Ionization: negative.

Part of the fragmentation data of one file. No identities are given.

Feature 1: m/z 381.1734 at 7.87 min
Top (> 60 %): 381.174 | High (25–60 %): 116.928 | Mid (5–25 %): 99.926 115.920

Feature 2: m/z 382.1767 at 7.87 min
Top (> 60 %): 382.177 | Mid (5–25 %): 116.929 99.926 117.929 115.921 100.926 | Low (≤ 5 %): 116.921 370.177 338.187 352.166

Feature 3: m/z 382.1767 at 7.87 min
Top (> 60 %): 382.177 | Mid (5–25 %): 116.929 99.926 117.929 115.921 100.926 | Low (≤ 5 %): 116.921

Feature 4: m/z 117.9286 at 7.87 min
Top (> 60 %): 117.929 | Mid (5–25 %): 100.926 | Low (≤ 5 %): 101.924

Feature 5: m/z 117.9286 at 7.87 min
Top (> 60 %): 117.928 | Mid (5–25 %): 100.926 | Low (≤ 5 %): 101.924

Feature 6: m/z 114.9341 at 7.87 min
Top (> 60 %): 114.934 | Mid (5–25 %): 97.931 | Low (≤ 5 %): 99.926

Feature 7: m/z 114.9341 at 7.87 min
Top (> 60 %): 114.934 | Mid (5–25 %): 97.931 99.926

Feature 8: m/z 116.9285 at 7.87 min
Top (> 60 %): 116.929 | Mid (5–25 %): 99.926 | Low (≤ 5 %): 100.926

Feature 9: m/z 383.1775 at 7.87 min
Top (> 60 %): 383.177 | Mid (5–25 %): 118.926 117.928 116.928 101.924 99.926 100.926 | Low (≤ 5 %): 117.919 115.921 116.920

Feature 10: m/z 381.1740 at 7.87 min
Top (> 60 %): 381.174 | High (25–60 %): 116.929 | Mid (5–25 %): 99.926 115.921 | Low (≤ 5 %): 369.174 337.184

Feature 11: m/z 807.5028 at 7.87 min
Top (> 60 %): 807.503

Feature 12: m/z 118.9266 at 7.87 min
Top (> 60 %): 118.925 | Mid (5–25 %): 101.924

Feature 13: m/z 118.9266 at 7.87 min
Top (> 60 %): 118.925 | Mid (5–25 %): 101.924

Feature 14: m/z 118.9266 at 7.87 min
Top (> 60 %): 118.925 | Mid (5–25 %): 101.924

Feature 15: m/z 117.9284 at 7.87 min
Top (> 60 %): 117.928 | Mid (5–25 %): 100.926 | Low (≤ 5 %): 101.924

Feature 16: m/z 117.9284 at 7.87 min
Top (> 60 %): 117.928 | Mid (5–25 %): 100.926 | Low (≤ 5 %): 101.924 99.926

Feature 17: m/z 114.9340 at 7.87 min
Top (> 60 %): 114.934 | Mid (5–25 %): 97.931 99.926

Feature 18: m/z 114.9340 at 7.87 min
Top (> 60 %): 114.934 | Mid (5–25 %): 97.931 99.926

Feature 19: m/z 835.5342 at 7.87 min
Top (> 60 %): 835.534

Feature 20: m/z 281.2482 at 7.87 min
Top (> 60 %): 281.248 | Mid (5–25 %): 280.983

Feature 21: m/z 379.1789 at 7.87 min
Top (> 60 %): 379.179 | Mid (5–25 %): 114.934 97.931 113.926

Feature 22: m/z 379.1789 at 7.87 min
Top (> 60 %): 379.179 | Mid (5–25 %): 114.934 97.931

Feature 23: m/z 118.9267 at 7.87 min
Top (> 60 %): 118.925 | Mid (5–25 %): 101.924

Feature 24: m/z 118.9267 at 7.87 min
Top (> 60 %): 118.925 | Mid (5–25 %): 101.924

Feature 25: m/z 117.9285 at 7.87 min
Top (> 60 %): 117.929 | Mid (5–25 %): 100.926 | Low (≤ 5 %): 101.924

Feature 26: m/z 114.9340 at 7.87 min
Top (> 60 %): 114.934 | Mid (5–25 %): 97.931 99.926

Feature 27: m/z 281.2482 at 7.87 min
Top (> 60 %): 281.248 | Low (≤ 5 %): 280.983

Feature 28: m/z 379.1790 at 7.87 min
Top (> 60 %): 379.179 | High (25–60 %): 114.934 | Mid (5–25 %): 97.931 113.926

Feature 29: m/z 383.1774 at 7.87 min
Top (> 60 %): 383.177 | Mid (5–25 %): 118.926 117.928 116.928 99.926 101.924 100.926 | Low (≤ 5 %): 117.919 115.921 116.920

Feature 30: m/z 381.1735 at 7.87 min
Top (> 60 %): 381.174 | High (25–60 %): 116.928 | Mid (5–25 %): 99.926 115.921 | Low (≤ 5 %): 369.173

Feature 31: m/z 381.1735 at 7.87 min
Top (> 60 %): 381.174 | High (25–60 %): 116.929 | Mid (5–25 %): 99.926 115.921

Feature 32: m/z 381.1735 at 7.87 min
Top (> 60 %): 381.174 | Mid (5–25 %): 116.928 99.926 115.921

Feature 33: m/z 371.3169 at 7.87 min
Top (> 60 %): 371.317

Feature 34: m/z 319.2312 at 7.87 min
Top (> 60 %): 319.231

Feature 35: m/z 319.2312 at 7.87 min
Top (> 60 %): 319.232 | Mid (5–25 %): 79.957 99.926

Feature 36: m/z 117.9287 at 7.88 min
Top (> 60 %): 117.929 | Mid (5–25 %): 100.926 | Low (≤ 5 %): 101.924

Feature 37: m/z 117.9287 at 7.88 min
Top (> 60 %): 117.929 | Mid (5–25 %): 100.926 | Low (≤ 5 %): 101.924

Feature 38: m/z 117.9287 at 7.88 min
Top (> 60 %): 117.928 | Mid (5–25 %): 100.926 | Low (≤ 5 %): 101.924

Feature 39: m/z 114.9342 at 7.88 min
Top (> 60 %): 114.934 | Mid (5–25 %): 97.931 | Low (≤ 5 %): 99.926

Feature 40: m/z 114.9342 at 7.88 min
Top (> 60 %): 114.934 | Mid (5–25 %): 97.931 99.926

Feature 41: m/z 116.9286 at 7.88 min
Top (> 60 %): 116.929 | Mid (5–25 %): 99.926 | Low (≤ 5 %): 100.926

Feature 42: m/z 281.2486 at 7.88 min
Top (> 60 %): 281.249 | Mid (5–25 %): 280.983

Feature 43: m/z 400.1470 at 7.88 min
Top (> 60 %): 381.174 116.928 115.921 | High (25–60 %): 382.176 | Mid (5–25 %): 117.928 379.179 114.934 | Low (≤ 5 %): 113.926 383.177 118.927

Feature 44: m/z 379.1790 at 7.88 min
Top (> 60 %): 379.179 | High (25–60 %): 114.934 | Mid (5–25 %): 97.931 113.926

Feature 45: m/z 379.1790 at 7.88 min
Top (> 60 %): 379.179 | Mid (5–25 %): 114.934 97.931 113.926

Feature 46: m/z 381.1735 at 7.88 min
Top (> 60 %): 381.174 | High (25–60 %): 116.929 | Mid (5–25 %): 99.926 115.921 | Low (≤ 5 %): 337.184 369.174 351.163

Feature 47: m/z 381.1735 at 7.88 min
Top (> 60 %): 381.174 | High (25–60 %): 116.929 | Mid (5–25 %): 99.926 115.921

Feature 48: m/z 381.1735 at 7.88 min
Top (> 60 %): 381.174 | High (25–60 %): 116.929 | Mid (5–25 %): 99.926 115.921

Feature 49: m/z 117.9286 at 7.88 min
Top (> 60 %): 117.929 | Mid (5–25 %): 100.926 | Low (≤ 5 %): 101.924

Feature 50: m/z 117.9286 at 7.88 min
Top (> 60 %): 117.929 | Mid (5–25 %): 100.926 | Low (≤ 5 %): 101.924

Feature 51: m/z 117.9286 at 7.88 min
Top (> 60 %): 117.929 | Mid (5–25 %): 100.926 | Low (≤ 5 %): 101.924

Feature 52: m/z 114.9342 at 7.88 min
Top (> 60 %): 114.934 | Mid (5–25 %): 97.931 | Low (≤ 5 %): 99.926

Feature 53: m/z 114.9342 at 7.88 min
Top (> 60 %): 114.934 | Mid (5–25 %): 97.931 99.926

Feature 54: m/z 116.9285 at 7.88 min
Top (> 60 %): 116.929 | Mid (5–25 %): 99.926 | Low (≤ 5 %): 100.926

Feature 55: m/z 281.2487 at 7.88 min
Top (> 60 %): 281.249 | Low (≤ 5 %): 280.984

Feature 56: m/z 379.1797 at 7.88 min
Top (> 60 %): 116.929 | High (25–60 %): 115.921 | Mid (5–25 %): 117.929 114.934 | Low (≤ 5 %): 379.180 327.254 118.927 118.924 113.926 349.236

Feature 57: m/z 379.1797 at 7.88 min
Top (> 60 %): 379.180 | High (25–60 %): 114.934 | Mid (5–25 %): 97.931 113.926 | Low (≤ 5 %): 367.179 349.169

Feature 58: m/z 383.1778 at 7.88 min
Top (> 60 %): 381.174 116.929 | High (25–60 %): 115.921 | Mid (5–25 %): 117.929 114.934 | Low (≤ 5 %): 379.180 327.254 383.178 118.927 118.924

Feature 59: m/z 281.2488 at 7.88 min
Top (> 60 %): 281.249 | Low (≤ 5 %): 280.985

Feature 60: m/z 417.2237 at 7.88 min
Top (> 60 %): 381.174 116.929 | High (25–60 %): 115.921 281.249 382.177 | Mid (5–25 %): 117.929 282.252 379.180 | Low (≤ 5 %): 114.934 327.254

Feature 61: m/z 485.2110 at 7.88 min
Top (> 60 %): 116.929 381.174 | High (25–60 %): 115.921 382.177 | Mid (5–25 %): 117.929 114.934 | Low (≤ 5 %): 379.180 327.254 216.854 383.178

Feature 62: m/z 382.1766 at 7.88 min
Top (> 60 %): 116.929 | High (25–60 %): 115.921 382.177 | Mid (5–25 %): 281.249 117.929 144.924 112.986 100.934 99.926 134.895

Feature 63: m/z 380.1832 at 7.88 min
Top (> 60 %): 116.929 | High (25–60 %): 115.921 | Mid (5–25 %): 117.929 114.934 | Low (≤ 5 %): 327.254 118.927 118.924 113.926 349.236

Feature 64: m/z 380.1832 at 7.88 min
Top (> 60 %): 380.184 | Mid (5–25 %): 114.934 97.931 113.926 | Low (≤ 5 %): 116.929

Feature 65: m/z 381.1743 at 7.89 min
Top (> 60 %): 381.175 | High (25–60 %): 116.929 | Mid (5–25 %): 99.926 115.921 | Low (≤ 5 %): 369.174 337.184

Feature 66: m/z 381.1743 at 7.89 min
Top (> 60 %): 381.175 | High (25–60 %): 116.929 | Mid (5–25 %): 99.926 115.921 | Low (≤ 5 %): 369.175

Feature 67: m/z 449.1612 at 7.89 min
Top (> 60 %): 381.174 | Mid (5–25 %): 116.929 99.926 115.921 | Low (≤ 5 %): 449.160 144.924

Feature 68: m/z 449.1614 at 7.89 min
Top (> 60 %): 381.174 116.929 | High (25–60 %): 115.921 382.177 | Mid (5–25 %): 117.929 114.934 | Low (≤ 5 %): 379.180 383.178 118.927 118.924

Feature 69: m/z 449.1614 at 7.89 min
Top (> 60 %): 381.175 | Mid (5–25 %): 116.929 99.926 115.921 | Low (≤ 5 %): 449.161 144.924

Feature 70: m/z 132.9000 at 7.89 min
Top (> 60 %): 115.921 | High (25–60 %): 132.900

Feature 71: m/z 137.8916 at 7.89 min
Top (> 60 %): 134.894 | Mid (5–25 %): 135.895 132.900 | Low (≤ 5 %): 137.892

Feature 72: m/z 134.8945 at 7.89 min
Top (> 60 %): 134.894 | Mid (5–25 %): 132.900

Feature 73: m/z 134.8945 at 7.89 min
Top (> 60 %): 134.895 | Low (≤ 5 %): 99.926

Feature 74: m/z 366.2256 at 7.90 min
Top (> 60 %): 115.921 116.928 | Mid (5–25 %): 134.895 144.923 99.926 100.933 116.921 281.248 112.986 117.929

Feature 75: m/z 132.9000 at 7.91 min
Top (> 60 %): 115.921 | High (25–60 %): 132.900

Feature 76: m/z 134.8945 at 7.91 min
Top (> 60 %): 134.895 | Low (≤ 5 %): 99.926

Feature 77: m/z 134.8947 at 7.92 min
Top (> 60 %): 134.895 | Low (≤ 5 %): 99.926 117.918

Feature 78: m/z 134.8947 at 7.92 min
Top (> 60 %): 134.895 | Low (≤ 5 %): 99.926 117.918

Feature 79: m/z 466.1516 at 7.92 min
Top (> 60 %): 134.895 | High (25–60 %): 466.152 136.892 | Mid (5–25 %): 135.895 | Low (≤ 5 %): 132.900 137.892

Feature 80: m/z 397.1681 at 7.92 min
Top (> 60 %): 397.169 | High (25–60 %): 115.921 | Mid (5–25 %): 99.926 | Low (≤ 5 %): 116.928

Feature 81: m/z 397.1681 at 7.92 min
Top (> 60 %): 397.169 | High (25–60 %): 115.921 | Mid (5–25 %): 99.926 | Low (≤ 5 %): 116.928

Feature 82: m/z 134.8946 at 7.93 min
Top (> 60 %): 134.895 | Low (≤ 5 %): 99.926

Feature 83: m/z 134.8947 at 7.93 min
Top (> 60 %): 134.895 | Low (≤ 5 %): 99.926 117.918

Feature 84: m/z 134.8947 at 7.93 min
Top (> 60 %): 134.895 | Low (≤ 5 %): 99.926 117.919

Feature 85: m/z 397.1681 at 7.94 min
Top (> 60 %): 397.169 | High (25–60 %): 115.921 | Mid (5–25 %): 99.926 | Low (≤ 5 %): 116.928

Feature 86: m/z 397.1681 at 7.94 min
Top (> 60 %): 397.169 | High (25–60 %): 115.921 | Mid (5–25 %): 99.926 | Low (≤ 5 %): 116.928

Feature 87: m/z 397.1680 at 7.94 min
Top (> 60 %): 397.169 | High (25–60 %): 115.921 | Mid (5–25 %): 99.926 | Low (≤ 5 %): 116.929

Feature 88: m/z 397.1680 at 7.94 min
Top (> 60 %): 397.169 | High (25–60 %): 115.921 | Mid (5–25 %): 99.926 | Low (≤ 5 %): 116.928

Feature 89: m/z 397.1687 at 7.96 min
Top (> 60 %): 397.169 | High (25–60 %): 115.921 | Mid (5–25 %): 99.926 | Low (≤ 5 %): 116.929 279.233 380.166 365.177

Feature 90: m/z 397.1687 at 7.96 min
Top (> 60 %): 397.169 | High (25–60 %): 115.921 | Mid (5–25 %): 99.926 | Low (≤ 5 %): 116.929 279.233 380.166

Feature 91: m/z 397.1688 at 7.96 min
Top (> 60 %): 397.169 | Mid (5–25 %): 395.174

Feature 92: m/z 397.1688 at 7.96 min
Top (> 60 %): 397.169 | High (25–60 %): 115.921 | Mid (5–25 %): 99.926 | Low (≤ 5 %): 116.929 279.233 380.166 365.177

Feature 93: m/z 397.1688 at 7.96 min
Top (> 60 %): 397.169 | High (25–60 %): 115.921 | Mid (5–25 %): 99.926

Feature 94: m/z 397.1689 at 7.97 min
Top (> 60 %): 397.169 | High (25–60 %): 115.921 | Mid (5–25 %): 99.926 | Low (≤ 5 %): 116.929 279.233 380.166

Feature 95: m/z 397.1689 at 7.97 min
Top (> 60 %): 397.169 | High (25–60 %): 115.921 | Mid (5–25 %): 99.926

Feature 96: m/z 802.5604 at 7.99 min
Top (> 60 %): 802.560

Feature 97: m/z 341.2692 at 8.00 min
Top (> 60 %): 341.269

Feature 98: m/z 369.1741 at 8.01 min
Top (> 60 %): 369.174

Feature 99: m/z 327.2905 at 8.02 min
Top (> 60 %): 327.291

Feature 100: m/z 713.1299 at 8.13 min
Top (> 60 %): 245.065 | High (25–60 %): 155.015 | Mid (5–25 %): 105.018 167.036 96.993 133.013 | Low (≤ 5 %): 135.008 713.131 225.058 153.019
